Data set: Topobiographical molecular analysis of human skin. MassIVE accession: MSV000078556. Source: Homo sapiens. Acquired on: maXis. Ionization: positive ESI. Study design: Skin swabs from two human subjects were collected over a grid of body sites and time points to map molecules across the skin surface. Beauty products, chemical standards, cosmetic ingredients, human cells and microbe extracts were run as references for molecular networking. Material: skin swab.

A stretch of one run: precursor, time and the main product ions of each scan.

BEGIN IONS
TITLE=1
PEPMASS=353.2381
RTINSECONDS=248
99.0452 220
111.0835 285
131.0844 296
152.0232 231
153.0300 253
155.1032 253
172.0915 253
177.1574 285
181.1494 231
191.1400 275
199.0606 264
202.1246 231
206.1930 253
212.9864 253
220.1701 220
238.0903 329
243.2075 264
254.1786 308
261.2177 231
289.1120 253
291.1746 318
304.7172 241
309.1483 253
309.1946 264
319.0433 285
320.2520 231
351.1190 340
351.2114 999
END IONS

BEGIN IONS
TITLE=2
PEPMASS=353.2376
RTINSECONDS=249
115.0520 387
117.0720 419
120.0773 338
123.0522 355
129.0526 371
161.1287 355
162.1044 338
165.0672 419
173.1366 338
194.1067 403
207.1307 338
209.0668 435
221.2780 435
243.2107 467
247.0898 338
264.1140 355
268.1362 403
269.1400 338
277.2112 355
285.1330 483
289.1358 387
299.2372 355
301.1568 338
316.1872 355
336.2513 338
342.2082 371
344.2010 516
351.2142 999
END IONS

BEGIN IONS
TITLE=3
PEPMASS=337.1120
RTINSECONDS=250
91.0544 369
105.0335 415
117.0053 338
139.0538 307
146.0737 323
147.1185 307
152.0797 323
161.1312 323
169.0817 292
195.0997 353
220.1082 446
224.1087 415
225.1368 400
236.0880 323
241.1282 353
252.0150 338
253.1052 292
265.0163 369
266.0239 292
271.1924 323
283.1789 307
290.1747 292
294.0404 292
302.1714 307
317.2240 292
321.1672 307
335.1816 999
335.2155 384
END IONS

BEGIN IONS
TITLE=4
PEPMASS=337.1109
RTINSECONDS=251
119.0857 444
121.1035 389
125.9720 370
130.0687 407
147.0751 370
150.0609 389
156.0755 370
163.0743 425
165.0237 444
165.9907 389
166.0496 444
170.1071 536
177.0859 389
178.9989 351
203.1379 444
217.0714 351
227.1072 351
239.1438 351
253.0134 389
257.9833 610
277.0654 351
288.1999 351
291.0491 389
293.1765 351
309.1623 389
317.2027 481
329.1988 389
335.2147 999
END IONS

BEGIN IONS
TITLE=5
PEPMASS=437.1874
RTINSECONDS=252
94.0479 241
108.0408 204
123.9958 194
126.0970 222
133.1026 194
142.0744 259
166.0265 194
179.0042 204
190.0859 231
201.1082 287
204.0572 204
225.1606 222
235.1307 435
241.1436 213
277.1018 204
308.1337 333
316.0669 222
317.1389 204
319.6616 259
321.1137 204
333.3099 241
367.2506 231
377.1551 999
378.1559 278
401.2071 241
434.1649 231
435.1454 305
435.2767 842
END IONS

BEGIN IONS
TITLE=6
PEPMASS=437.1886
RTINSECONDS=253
105.0668 161
109.0725 111
117.0678 91
119.0489 87
119.0858 91
126.0614 91
130.0620 99
131.0890 103
146.0665 95
151.0711 99
162.1906 87
188.0546 95
208.0727 149
213.1142 91
227.1193 95
235.1336 244
237.0637 99
239.1421 99
250.0838 99
268.0711 91
317.1379 268
318.1451 99
319.1571 99
338.9460 91
377.1570 999
378.1594 194
381.1395 95
435.2659 417
END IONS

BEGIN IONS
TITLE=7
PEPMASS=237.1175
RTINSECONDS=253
97.0673 64
105.0331 554
106.0340 77
115.0756 354
116.0785 54
123.1184 51
163.0756 999
164.0774 133
165.0760 41
175.0729 43
175.1089 41
187.0960 51
194.9748 41
195.0970 56
219.2124 43
END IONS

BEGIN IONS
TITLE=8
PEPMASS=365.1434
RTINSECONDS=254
105.0383 558
109.1037 558
123.1074 558
127.1173 764
147.9856 588
165.9959 764
173.1183 558
179.1054 676
185.1104 588
203.1134 676
205.1523 588
211.1738 734
219.0240 734
219.1417 764
235.1297 705
237.0974 617
245.1963 793
257.0922 705
258.1057 734
267.1571 617
282.2428 734
285.1129 617
323.0730 646
327.1818 999
340.1844 881
345.2200 588
363.1755 852
363.2089 617
END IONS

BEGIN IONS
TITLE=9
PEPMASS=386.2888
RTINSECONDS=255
95.0844 290
99.0453 258
107.0622 269
117.0656 247
119.0599 247
131.0549 247
133.1001 290
149.1295 258
175.0702 269
175.1249 279
182.0922 913
188.0900 269
191.0769 322
204.1567 247
211.1334 269
227.0444 269
228.1243 269
234.1155 258
250.1508 473
266.0564 290
267.1310 258
279.1181 290
313.2679 269
325.0811 279
333.2375 258
340.2809 408
349.2475 387
352.2446 999
END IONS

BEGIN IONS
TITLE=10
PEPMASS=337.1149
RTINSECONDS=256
133.0955 168
143.1089 200
145.0134 152
164.9880 152
178.9989 160
199.1533 168
208.0962 184
221.0266 168
235.0870 160
243.0650 160
266.0726 160
277.0788 168
279.1613 168
279.1879 152
294.2024 160
303.1574 152
313.3545 160
315.1063 192
322.2122 216
328.1824 184
335.2188 999
335.2669 232
END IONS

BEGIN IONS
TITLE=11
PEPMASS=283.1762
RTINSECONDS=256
105.0713 65
107.0484 999
108.0527 90
133.0687 69
134.0671 40
147.0795 58
149.1320 55
151.1102 40
189.1270 182
190.1237 77
268.1362 42
END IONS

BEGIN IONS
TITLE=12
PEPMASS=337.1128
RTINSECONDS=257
95.0611 144
99.0453 132
99.9636 138
117.0721 132
120.0664 120
127.0747 150
149.0567 132
195.0998 150
195.1192 132
209.1531 144
221.1065 144
233.1551 126
253.0097 138
253.1780 126
258.0674 120
275.1426 138
291.1578 132
291.2053 138
293.0405 132
294.0284 162
295.0556 120
295.0881 132
295.1413 132
302.1508 126
303.1632 126
321.1637 138
335.2189 999
335.2624 156
END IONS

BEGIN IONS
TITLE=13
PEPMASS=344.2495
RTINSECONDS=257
93.0709 88
95.0825 81
98.0662 109
105.0340 343
109.1016 81
123.1140 140
125.0520 88
163.0741 999
164.0799 256
165.0826 84
177.0834 88
207.1479 81
211.1305 88
214.1507 165
215.1801 95
219.1711 84
223.2047 84
233.1930 158
234.2007 144
244.1699 84
251.1988 393
252.2035 144
269.0976 91
280.2174 81
282.2094 81
289.2271 81
326.2308 480
327.2308 224
END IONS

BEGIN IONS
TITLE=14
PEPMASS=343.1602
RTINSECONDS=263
105.0332 463
105.0697 67
127.0756 91
130.0643 67
139.0679 78
147.0390 59
153.0596 59
161.0909 62
163.0739 999
164.0794 104
169.0610 91
171.1008 75
172.1021 64
189.1086 62
193.1577 104
197.1353 70
211.1344 94
227.1013 59
228.1261 139
239.1993 62
240.2460 67
249.1818 96
289.1831 80
293.2087 104
295.1957 64
308.2087 59
319.0364 59
327.2106 62
END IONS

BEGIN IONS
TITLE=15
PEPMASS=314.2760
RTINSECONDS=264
105.0327 151
119.0901 74
122.0661 74
129.0865 74
149.0598 999
150.0669 131
153.0547 70
160.1106 77
160.9950 77
171.1070 74
175.1010 84
193.1328 70
202.1049 104
223.1335 67
231.2099 74
236.1186 70
249.2198 70
250.2253 80
251.0942 74
271.0320 70
276.2021 67
278.2452 208
294.2057 67
295.2249 215
296.1886 67
296.2568 87
312.1272 77
312.2221 70
END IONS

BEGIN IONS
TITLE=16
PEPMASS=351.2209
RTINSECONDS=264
123.1184 444
129.0706 370
135.1195 351
151.0320 518
155.1060 351
167.0607 351
168.0852 425
173.0581 389
193.9655 407
217.0802 370
218.2067 351
219.0946 370
219.1240 481
233.1733 389
250.1530 425
251.1288 351
259.2122 481
269.1171 444
270.2535 351
287.2017 462
296.2229 518
310.0756 370
317.1355 370
331.3310 351
334.2379 333
348.1781 370
349.1599 259
349.2014 999
END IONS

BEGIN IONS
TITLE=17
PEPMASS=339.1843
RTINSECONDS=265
95.0876 151
105.0342 220
123.0803 155
125.0958 182
135.1125 144
147.1194 174
171.1022 609
175.1490 295
182.1170 220
189.1133 560
193.1578 352
200.1300 125
203.1748 136
213.1624 136
222.1791 155
228.1202 375
231.1774 254
249.1830 700
250.1785 178
267.1956 795
268.1922 450
278.2109 144
295.0932 136
296.2203 148
306.2063 201
324.2156 670
337.1079 999
337.2007 148
END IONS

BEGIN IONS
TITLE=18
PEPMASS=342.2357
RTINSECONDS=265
95.0850 77
105.0331 151
107.0819 73
123.0798 142
125.0960 182
163.0756 613
164.0790 97
171.1018 999
172.1046 112
175.1483 96
182.1177 287
189.1107 447
193.1591 161
200.1281 293
201.1273 92
203.1816 74
210.1087 90
228.1219 387
229.1274 96
231.1748 181
249.1850 879
250.1842 184
267.1951 420
268.1930 505
269.1949 81
296.2222 124
306.2079 77
324.2155 423
END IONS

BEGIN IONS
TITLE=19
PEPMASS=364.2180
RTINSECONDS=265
96.9921 611
105.0403 583
106.0331 611
128.0584 666
146.1073 583
149.0567 666
153.0301 721
166.9066 721
189.1085 721
189.1277 555
193.0361 583
204.0743 694
211.1606 583
214.1081 721
220.1496 805
237.1035 611
243.0991 777
244.1063 583
250.1939 666
251.1225 555
262.1078 666
269.0715 666
286.0908 583
309.2148 611
323.0821 999
333.1722 583
349.2075 583
362.1360 750
END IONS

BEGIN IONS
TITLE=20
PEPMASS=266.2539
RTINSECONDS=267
105.0709 675
108.0698 540
110.0633 513
119.0576 513
119.0901 675
120.0838 567
121.0576 567
140.0710 729
146.0953 567
149.9904 567
151.1127 540
154.9993 513
156.0905 540
177.1575 567
178.1274 594
183.1004 621
191.0989 675
195.0498 621
202.1219 513
207.0334 594
207.1422 540
219.0976 567
227.0923 621
234.2267 918
236.2352 729
247.1711 540
248.2007 567
264.2310 999
END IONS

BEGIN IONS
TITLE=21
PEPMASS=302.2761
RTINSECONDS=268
133.1001 56
183.1746 44
200.1995 78
236.2360 109
237.2375 63
248.2363 47
249.2212 62
264.2306 47
266.2472 999
267.2487 266
284.2563 130
286.2634 43
END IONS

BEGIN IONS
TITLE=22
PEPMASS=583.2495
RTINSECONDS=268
133.0879 999
135.0826 468
142.0737 447
145.0326 552
165.1235 468
199.1341 489
202.1361 510
233.0793 510
279.1880 595
283.1355 489
285.1130 552
285.1902 489
309.0856 510
310.2158 531
318.0144 489
337.1036 489
349.1696 468
351.2292 510
389.2097 468
390.1950 574
422.7686 510
464.2684 468
501.2350 659
523.2128 531
547.3216 510
580.3349 574
581.2841 638
581.3709 936
END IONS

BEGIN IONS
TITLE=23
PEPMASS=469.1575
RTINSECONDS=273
111.0816 143
139.0376 143
160.9875 137
175.0151 143
181.0828 161
221.1096 137
231.1225 143
240.9247 143
250.1721 155
254.2804 143
261.1076 999
275.1099 149
284.1202 149
291.0970 166
304.0307 149
307.1277 137
307.1521 143
317.2031 220
383.1728 149
383.2935 161
414.1660 137
416.6950 149
435.0898 161
435.2680 190
453.2934 143
466.7740 166
467.2188 173
467.2792 149
END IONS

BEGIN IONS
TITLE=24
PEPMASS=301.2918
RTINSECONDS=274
107.0484 42
113.0594 75
240.2323 999
241.2345 129
END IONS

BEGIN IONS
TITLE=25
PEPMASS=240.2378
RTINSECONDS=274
91.0563 41
95.0883 49
98.0662 45
105.0332 514
105.0709 41
106.0350 88
107.0408 47
117.0906 41
125.0632 41
131.9739 41
143.0329 41
146.8125 53
157.0559 53
160.9926 41
163.0750 999
164.0788 194
176.0636 51
181.0881 41
181.1229 41
183.1738 82
193.1772 41
199.0693 55
207.0822 59
217.1214 47
220.0936 45
END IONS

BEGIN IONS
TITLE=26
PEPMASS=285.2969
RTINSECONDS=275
105.0363 183
106.0843 317
113.0603 169
121.0993 141
135.1173 190
163.0071 155
163.1137 190
169.0766 155
175.0072 169
201.0754 106
209.1338 155
237.1832 148
240.2318 999
243.0403 211
243.0744 155
243.2308 127
244.2321 141
245.1373 162
267.2157 155
273.1148 155
283.1590 148
END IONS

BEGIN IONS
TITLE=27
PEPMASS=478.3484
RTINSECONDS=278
116.0738 141
138.0919 173
141.0895 160
154.1613 160
165.1210 147
177.0544 147
204.0801 167
205.1296 135
215.0345 141
278.1226 160
291.1274 154
316.2850 999
317.2826 320
323.1590 147
351.1156 147
353.2501 141
355.2223 141
376.2064 141
409.3001 192
442.2946 141
442.3490 154
446.2930 154
446.3266 141
461.2590 211
461.2956 186
463.2664 154
470.8338 141
476.2979 192
END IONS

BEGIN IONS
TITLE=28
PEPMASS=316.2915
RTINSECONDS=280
105.0328 211
106.0364 100
137.0913 63
137.1316 122
141.0871 74
143.0757 63
149.0587 999
150.0656 161
155.0612 66
171.0993 61
178.1354 63
181.1255 61
197.1884 122
248.2352 69
250.2548 288
263.2423 180
265.1362 61
275.1625 61
278.2404 69
279.2444 61
280.1256 61
280.2639 817
281.2651 346
285.0593 61
287.1445 69
296.3653 63
310.1772 61
314.2668 74
END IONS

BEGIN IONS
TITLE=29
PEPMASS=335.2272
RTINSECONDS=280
108.9958 666
123.1207 972
137.0983 610
144.0453 555
149.0607 500
150.0625 555
155.1058 639
185.1158 527
185.1402 555
203.0332 527
211.0901 610
222.1307 527
233.1764 583
264.1690 610
277.0033 555
279.1447 583
280.1955 583
287.1041 583
292.2140 527
298.9347 610
311.0288 694
313.2032 610
316.2804 500
317.2029 694
326.3192 527
333.1142 583
333.1650 832
333.2086 999
END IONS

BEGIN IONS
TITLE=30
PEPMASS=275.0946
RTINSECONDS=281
105.0302 487
105.0709 487
106.0372 999
126.0927 463
157.1057 463
159.1159 536
163.0748 487
163.1467 561
175.0414 536
175.1492 487
189.1579 487
193.0500 682
193.0943 463
193.1191 463
195.9423 512
201.1282 536
201.1592 463
209.0325 536
213.0795 463
230.0806 682
234.0821 561
237.1801 487
238.1826 536
241.1871 463
249.0442 487
255.1419 536
273.1431 512
273.1883 536
END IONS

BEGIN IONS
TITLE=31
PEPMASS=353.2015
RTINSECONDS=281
107.0892 487
113.0602 536
119.0913 634
126.0614 585
149.1296 487
151.1103 512
167.1113 341
169.1232 487
184.9400 463
206.0905 487
221.1111 512
225.1130 512
235.1329 512
245.1279 609
266.1960 512
267.0759 707
289.1731 487
299.0792 512
305.1758 487
306.6678 512
310.1107 536
310.1983 463
311.1822 439
333.1578 487
334.2307 365
334.9386 487
351.1698 804
351.2226 999
END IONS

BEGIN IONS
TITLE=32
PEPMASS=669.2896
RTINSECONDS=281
105.0677 651
129.0657 604
147.0776 651
152.0577 511
152.0748 511
153.0868 558
167.0916 581
169.1003 581
170.1138 534
209.0526 511
215.1861 697
227.1393 999
229.9902 511
232.1664 534
280.2155 558
288.1664 581
291.2089 697
300.1703 581
315.0217 534
325.2570 558
351.2162 860
366.2153 558
413.0457 558
473.0886 534
488.2150 558
536.2878 534
552.7077 558
619.3578 558
END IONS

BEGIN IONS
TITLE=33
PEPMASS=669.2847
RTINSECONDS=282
95.0883 631
102.0660 710
105.0713 710
109.0289 631
121.0664 631
121.1036 684
123.1140 657
141.0697 657
145.0613 605
145.1092 684
169.1037 631
209.1589 605
215.1335 763
217.0509 631
221.1331 605
227.1418 710
242.0245 657
243.0309 684
299.1272 631
309.1449 973
316.2817 973
317.2859 999
318.2236 631
365.1353 763
429.1838 947
609.2548 789
646.3626 684
667.3631 842
END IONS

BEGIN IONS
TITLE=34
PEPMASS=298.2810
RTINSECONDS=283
95.0902 77
97.0273 64
97.0978 59
109.0995 72
119.0858 69
125.0943 77
132.0881 61
134.1067 61
135.1149 80
141.1320 77
153.1261 67
163.0425 59
203.1125 64
204.0772 77
210.1551 72
215.2181 59
219.2094 67
237.1892 59
250.2530 240
251.2549 64
262.2495 107
268.2578 69
280.2628 999
281.2613 258
282.1593 64
282.2640 69
287.0636 59
296.0880 67
END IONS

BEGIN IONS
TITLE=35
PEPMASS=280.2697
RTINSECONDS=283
91.0516 452
93.1074 415
96.0797 434
105.0709 415
107.0675 377
109.1046 396
111.0710 452
123.0689 377
125.1299 377
134.1113 434
135.1103 396
139.1125 434
140.9832 434
149.0252 471
160.9899 415
161.0984 471
163.0728 490
167.1276 452
188.1555 377
229.1044 415
235.0992 471
245.2309 434
248.2388 773
250.2502 999
258.1089 415
265.1264 415
265.1611 509
278.1743 716
END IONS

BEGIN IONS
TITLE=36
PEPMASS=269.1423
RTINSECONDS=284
93.0767 220
95.0864 318
105.0322 253
109.1037 274
111.0459 286
112.0813 231
121.1009 242
150.1341 231
160.0377 231
165.0596 209
165.0852 242
167.1070 220
168.0079 242
173.1000 264
173.1330 220
184.1000 209
191.1155 286
203.0559 274
213.0911 220
216.1438 231
225.1012 264
229.2120 549
237.0883 307
237.1556 220
237.1813 231
249.1514 242
263.0778 220
267.1562 999
END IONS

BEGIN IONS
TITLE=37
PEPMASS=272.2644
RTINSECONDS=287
95.0825 49
96.0953 55
107.0861 57
199.0945 41
214.1490 47
224.2383 205
225.2356 45
226.2093 45
228.0913 41
236.2340 92
254.2474 999
255.2501 237
257.2473 41
270.2774 45
END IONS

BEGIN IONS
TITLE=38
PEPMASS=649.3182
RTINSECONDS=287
111.0449 408
111.0774 140
113.0613 152
127.0756 426
155.0684 548
161.0607 158
166.0754 207
167.1045 134
173.0774 250
243.1488 177
245.0688 146
277.1518 158
287.1687 140
319.1608 140
323.1482 164
337.1029 999
344.1357 177
357.1662 152
427.7795 140
442.2360 158
471.2005 146
477.0976 171
515.9339 152
519.2905 140
528.2324 146
605.2805 250
640.2656 164
646.3073 146
END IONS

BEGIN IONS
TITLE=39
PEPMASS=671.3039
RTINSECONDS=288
110.0320 139
133.0979 124
187.1178 124
217.1126 129
272.2513 124
295.1856 124
309.1801 139
325.1889 124
329.2641 180
331.2661 134
348.8242 160
355.1474 139
358.3170 134
379.2051 124
429.2143 160
451.2804 149
471.2265 134
479.2499 129
490.3086 139
529.1057 154
541.6797 144
551.5724 129
628.3770 134
650.3229 221
651.3063 227
667.3207 201
668.3377 221
669.2717 999
END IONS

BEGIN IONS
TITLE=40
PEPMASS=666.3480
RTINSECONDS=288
109.0560 93
111.0422 239
125.0588 116
127.0747 145
127.0927 112
143.0865 130
150.0952 93
153.0917 101
155.0706 786
156.0739 93
169.1025 123
173.0799 153
187.1341 104
217.1060 123
222.1190 93
222.1397 97
230.0565 93
292.1903 104
351.2311 104
401.2065 93
418.6617 97
467.2158 227
527.2419 157
600.2968 112
649.3081 999
650.3113 432
651.3076 101
664.3292 101
END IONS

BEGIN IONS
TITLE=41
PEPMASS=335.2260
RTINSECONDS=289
106.0395 315
139.0773 287
149.0598 780
150.0649 999
151.0540 274
160.1182 342
163.0476 301
167.1482 397
178.9990 274
179.1373 287
181.1255 287
184.0056 301
187.1150 287
198.8364 274
209.1129 315
241.0728 301
249.1853 287
270.1882 301
281.1483 287
295.0591 301
301.1769 328
313.2032 369
316.2828 452
317.2242 342
319.2460 315
319.6689 315
328.2077 315
333.2038 452
END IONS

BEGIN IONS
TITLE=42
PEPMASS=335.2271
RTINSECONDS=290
91.0525 386
105.0342 613
107.0407 438
123.0831 368
123.1206 368
141.0871 403
143.0756 351
149.0626 999
150.0669 596
159.1208 403
160.9899 386
163.0671 526
164.1437 351
167.1004 368
195.0998 351
205.0839 351
223.1037 386
258.1504 386
263.1196 403
294.1784 351
295.1375 403
300.2114 456
316.1236 386
316.2226 368
316.2807 526
319.1855 526
325.1420 351
333.1996 701
END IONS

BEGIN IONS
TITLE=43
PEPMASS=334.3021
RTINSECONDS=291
105.0333 282
139.8217 129
141.0163 147
148.0824 135
149.0598 999
150.0618 202
166.0061 147
176.1268 116
183.1138 123
184.0838 135
207.0821 116
214.1605 141
219.1388 141
222.0744 147
225.1488 129
268.0971 172
270.2752 86
289.2068 123
291.2019 129
300.1563 141
316.1448 135
316.1873 116
316.2836 392
317.2914 190
319.1962 116
332.3127 466
END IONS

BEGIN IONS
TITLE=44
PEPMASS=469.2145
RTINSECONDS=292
91.0544 205
105.0689 213
107.0819 180
116.0609 197
117.0764 205
121.0632 213
147.1179 573
177.0834 188
214.0849 188
230.2443 188
233.0798 336
237.1096 188
237.1631 197
246.1438 197
261.1080 999
265.0973 213
271.1368 188
283.2091 188
291.1647 254
295.2367 328
301.1562 188
329.1918 205
348.1040 213
364.6795 188
372.6779 188
409.1841 909
452.2015 197
454.2546 278
END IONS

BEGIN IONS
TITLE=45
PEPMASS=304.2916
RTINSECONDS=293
113.0591 273
114.0603 273
119.0858 324
121.0708 299
122.0830 519
130.0416 389
160.1208 260
161.1288 273
166.0062 312
191.1084 402
210.0744 350
218.1803 260
225.1101 350
239.2639 260
243.1674 273
245.1185 260
256.2628 935
257.2648 286
262.1112 286
265.8879 312
268.2632 818
269.2658 441
271.2024 273
274.1114 363
275.2087 286
285.2204 273
286.2751 999
287.2712 402
END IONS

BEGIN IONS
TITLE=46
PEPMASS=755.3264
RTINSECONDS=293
111.0794 574
117.0733 574
128.0652 624
129.0735 699
130.0723 549
131.0831 999
132.0835 599
155.0869 924
165.1337 599
169.0999 649
185.1131 599
196.1177 574
227.0564 599
253.1581 874
286.8817 574
291.1647 599
291.8301 649
302.1474 674
314.2880 699
330.2932 574
332.1750 749
374.2073 599
397.7647 699
433.2873 624
455.2096 674
561.2435 574
618.8630 774
695.2975 749
END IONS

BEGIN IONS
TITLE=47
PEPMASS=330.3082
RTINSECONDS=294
98.9859 46
105.0335 147
109.1037 48
111.1164 80
119.0815 42
123.1186 74
149.0600 999
150.0625 76
175.9396 50
176.9919 44
185.0888 42
219.1094 46
228.2376 58
245.1154 42
250.1437 48
251.2070 73
264.2729 110
275.2035 73
276.2686 71
277.2101 46
277.2526 50
278.2253 50
279.2305 60
294.2794 712
295.2175 46
295.2776 154
312.2872 105
328.2630 42
END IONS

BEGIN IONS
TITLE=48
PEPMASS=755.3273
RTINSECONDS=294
118.0737 522
144.0887 545
145.1021 545
148.1188 726
151.0883 658
155.0811 840
157.1026 522
169.0792 568
169.1004 590
175.0966 613
181.1006 613
182.1010 522
195.1196 999
215.0257 545
250.0650 545
251.1699 522
358.1966 545
377.1827 545
395.1755 863
471.2782 613
494.2791 658
527.1545 545
580.0336 590
634.8533 568
652.1439 681
674.3315 613
695.2916 749
703.4144 568
END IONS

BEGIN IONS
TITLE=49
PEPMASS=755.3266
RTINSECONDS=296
95.0511 442
109.0673 423
117.0742 519
129.0730 480
135.1241 480
143.0827 442
145.0685 461
167.0786 500
170.1098 634
179.0655 442
211.0595 500
220.1319 595
253.1650 730
254.1563 442
289.1798 480
327.1962 557
395.1851 711
455.2106 999
488.2939 442
523.6630 461
555.2863 480
586.1022 538
615.3046 595
632.9207 461
695.2975 442
745.8284 653
751.3176 442
753.3067 595
END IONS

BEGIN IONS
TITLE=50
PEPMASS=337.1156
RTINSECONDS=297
135.9505 421
137.0540 406
145.1092 328
150.0610 375
152.0674 312
155.1107 343
179.0069 297
182.1250 312
194.0846 328
205.1893 343
213.1635 328
218.0686 453
219.0916 343
224.2040 312
229.0622 406
236.0116 312
247.0961 375
247.1680 297
249.1225 297
267.1212 375
282.9447 312
293.1732 312
295.0282 375
297.1848 328
303.1630 468
304.2038 328
317.1884 375
335.2230 999
END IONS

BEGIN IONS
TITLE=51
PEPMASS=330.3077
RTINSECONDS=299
93.0729 56
105.0336 97
120.0807 61
121.1014 58
126.1016 63
149.0590 647
150.0628 61
151.1176 56
175.0124 58
181.1309 63
210.2243 56
211.2057 65
252.0372 65
259.2025 58
262.2510 121
264.2695 250
265.2667 124
276.2626 68
277.2179 99
292.1962 75
292.2693 95
293.2028 99
294.2780 999
295.1949 92
295.2797 228
296.2318 85
312.2867 177
314.3103 58
END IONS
